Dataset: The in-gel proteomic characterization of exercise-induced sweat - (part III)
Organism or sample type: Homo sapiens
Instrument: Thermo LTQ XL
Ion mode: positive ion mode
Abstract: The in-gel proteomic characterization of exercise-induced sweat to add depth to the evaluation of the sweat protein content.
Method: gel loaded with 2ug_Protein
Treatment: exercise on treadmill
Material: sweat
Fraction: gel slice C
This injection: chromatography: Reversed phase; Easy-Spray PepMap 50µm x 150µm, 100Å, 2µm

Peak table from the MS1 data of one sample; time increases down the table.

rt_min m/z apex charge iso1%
13.21 985.823 1.1e4 - -
13.21 859.806 9.3e3 - -
13.21 950.803 8.8e3 - -
13.21 578.807 8.1e3 - -
13.21 360.914 7.8e3 - -
13.21 1024.765 7.7e3 - -
13.21 1120.743 7.0e3 - -
13.21 770.775 6.2e3 - -
13.21 713.792 6.2e3 - -
13.21 864.767 6.0e3 - -
13.21 1002.768 5.7e3 - -
13.21 1250.696 5.1e3 - -
13.33 576.843 5.0e4 - -
13.33 708.839 4.6e4 - -
13.33 554.853 3.3e4 - -
13.33 582.859 2.0e4 - -
13.33 814.820 1.7e4 - -
13.33 718.832 1.6e4 - -
13.33 975.834 1.3e4 - -
13.33 509.873 1.2e4 - -
13.33 1228.709 1.1e4 - -
13.33 974.803 1.1e4 - -
13.33 645.848 1.1e4 - -
13.33 859.774 1.1e4 - -
13.33 665.806 9.6e3 - -
13.33 1114.726 9.6e3 - -
13.33 614.809 9.2e3 - -
13.33 1020.734 9.0e3 - -
13.33 706.841 7.7e3 - -
13.33 542.865 7.5e3 - -
13.33 957.823 7.5e3 - -
13.33 956.761 6.9e3 - -
13.33 996.758 6.8e3 - -
13.33 569.824 5.8e3 - -
13.33 858.824 5.7e3 - -
13.33 546.885 4.4e3 - -
13.33 592.817 3.8e3 - -
13.45 446.886 2.3e4 - -
13.45 408.918 1.7e4 - -
13.45 884.761 1.5e4 - -
13.45 707.854 1.2e4 - -
13.45 628.785 1.1e4 - -
13.45 671.824 9.2e3 - -
13.45 352.897 9.2e3 - -
13.45 494.848 9.0e3 - -
13.45 620.830 8.5e3 - -
13.45 756.804 7.8e3 - -
13.45 1108.709 7.5e3 - -
13.45 900.735 7.2e3 - -
13.45 491.923 6.1e3 - -
13.45 701.885 5.0e3 - -
13.45 995.742 4.7e3 - -
13.45 736.798 4.6e3 - -
13.57 848.794 2.3e4 - -
13.57 571.878 2.0e4 - -
13.57 394.904 1.5e4 - -
13.57 689.828 1.4e4 - -
13.57 844.813 1.0e4 - -
13.57 553.853 9.9e3 - -
13.57 642.827 6.9e3 - -
13.57 515.890 6.5e3 - -
13.57 611.950 6.1e3 - -
13.57 592.886 5.5e3 - -
13.57 625.784 5.2e3 - -
13.70 440.868 3.3e4 - -
13.70 457.895 1.7e4 - -
13.70 588.838 1.6e4 - -
13.70 720.832 1.1e4 - -
13.70 595.878 1.0e4 - -
13.70 678.841 9.6e3 - -
13.70 412.908 9.1e3 - -
13.70 964.901 8.7e3 - -
13.70 376.898 7.6e3 - -
13.70 530.834 4.7e3 - -
13.82 587.851 2.0e4 - -
13.82 550.959 1.6e4 - -
13.82 984.772 1.3e4 - -
13.82 731.855 1.1e4 - -
13.82 416.900 1.1e4 - -
13.82 557.829 8.9e3 - -
13.82 807.799 8.2e3 - -
13.82 567.891 7.2e3 - -
13.82 379.916 7.1e3 - -
13.82 547.841 6.8e3 - -
13.82 548.884 6.8e3 - -
13.82 457.871 6.4e3 - -
13.82 442.829 6.1e3 - -
13.95 535.848 1.6e4 - -
13.95 801.780 1.4e4 - -
13.95 498.827 1.0e4 - -
13.95 611.853 1.0e4 - -
13.95 781.823 8.3e3 - -
13.95 526.223 7.4e3 - -
13.95 469.864 5.9e3 - -
13.95 545.197 4.4e3 - -
14.08 723.802 1.3e4 - -
14.08 944.776 8.4e3 - -
14.08 439.865 8.2e3 - -
14.08 537.213 7.5e3 - -
14.08 883.802 6.9e3 - -
14.08 452.224 6.5e3 - -
14.08 425.946 6.5e3 - -
14.08 875.745 6.3e3 - -
14.08 615.828 5.4e3 - -
14.21 598.259 2.8e4 2 69
14.21 576.295 1.9e4 - -
14.21 627.237 1.7e4 2 69
14.21 373.899 1.1e4 - -
14.21 617.232 8.6e3 - -
14.21 517.843 7.5e3 - -
14.21 705.800 7.3e3 - -
14.21 607.752 5.4e3 - -
14.21 417.032 4.8e3 - -
14.34 619.255 2.9e4 2 52
14.34 613.239 2.6e4 2 44
14.34 624.231 2.3e4 2 51
14.34 609.251 2.1e4 2 56
14.34 601.746 1.4e4 2 94
14.34 657.244 8.7e3 - -
14.34 684.234 7.8e3 2 64
14.34 530.880 7.4e3 - -
14.34 627.822 6.2e3 - -
14.34 506.856 6.1e3 - -
14.34 620.240 5.9e3 - -
14.34 442.925 5.8e3 - -
14.34 692.218 4.5e3 - -
14.34 408.880 4.5e3 - -
14.34 448.874 4.2e3 - -
14.46 594.264 3.4e4 2 56
14.46 587.270 2.8e4 2 51
14.46 623.728 1.3e4 - -
14.46 451.871 7.0e3 - -
14.46 742.320 6.8e3 - -
14.46 434.905 6.4e3 - -
14.46 718.395 6.0e3 - -
14.46 515.733 4.8e3 - -
14.46 559.937 4.7e3 - -
14.58 608.264 5.6e4 2 72
14.58 605.255 4.6e4 2 51
14.58 616.246 4.0e4 2 66
14.58 1149.575 2.6e4 1 65
14.58 383.863 2.3e4 3 90
14.58 696.414 1.7e4 - -
14.58 612.737 1.6e4 - -
14.58 482.282 1.2e4 - -
14.58 826.451 1.2e4 1 36
14.58 1171.556 9.5e3 1 62
14.58 620.741 8.1e3 - -
14.58 399.873 5.7e3 - -
14.71 698.356 3.6e4 1 35
14.71 720.339 1.3e4 - -
14.71 588.272 9.3e3 - -
14.71 362.852 8.4e3 - -
14.71 632.214 6.9e3 - -
14.84 383.214 2.4e4 - -
14.84 823.765 1.4e4 - -
14.84 618.743 1.0e4 - -
14.84 482.259 9.7e3 - -
14.84 491.924 5.2e3 - -
14.84 844.812 4.9e3 - -
14.84 1193.539 4.4e3 - -
14.96 554.303 1.7e4 1 32
14.96 476.839 5.4e3 - -
14.96 447.115 4.3e3 - -
14.96 682.843 4.2e3 - -
15.09 444.244 8.4e3 - -
15.35 442.215 1.3e4 - -
15.35 578.125 4.3e3 - -
15.35 430.853 3.8e3 - -
15.48 439.206 1.1e4 - -
15.48 453.205 9.0e3 - -
15.48 453.242 7.6e3 - -
15.60 652.339 4.8e3 - -
15.85 861.441 1.8e4 - -
15.85 431.224 1.6e4 2 52
15.85 420.233 1.3e4 - -
15.85 450.197 9.0e3 - -
15.97 387.200 1.8e4 - -
15.97 428.215 9.8e3 - -
15.97 431.260 7.4e3 - -
16.10 608.375 3.2e4 1 33
16.10 712.371 1.2e4 - -
16.10 698.429 8.4e3 - -
16.10 658.313 7.9e3 - -
16.23 365.218 2.8e4 - -
16.23 409.242 2.1e4 2 48
16.23 1195.980 1.9e4 - -
16.23 719.312 1.5e4 - -
16.23 729.460 1.1e4 - -
16.23 466.250 1.0e4 - -
16.23 824.423 9.2e3 - -
16.36 630.357 2.7e4 1 32
16.36 833.380 1.3e4 - -
16.36 593.198 7.8e3 - -
16.48 539.278 6.6e4 1 21
16.48 561.261 2.9e4 - -
16.48 802.440 2.2e4 - -
16.48 583.243 1.1e4 - -
16.48 854.284 1.1e4 - -
16.48 519.300 8.9e3 - -
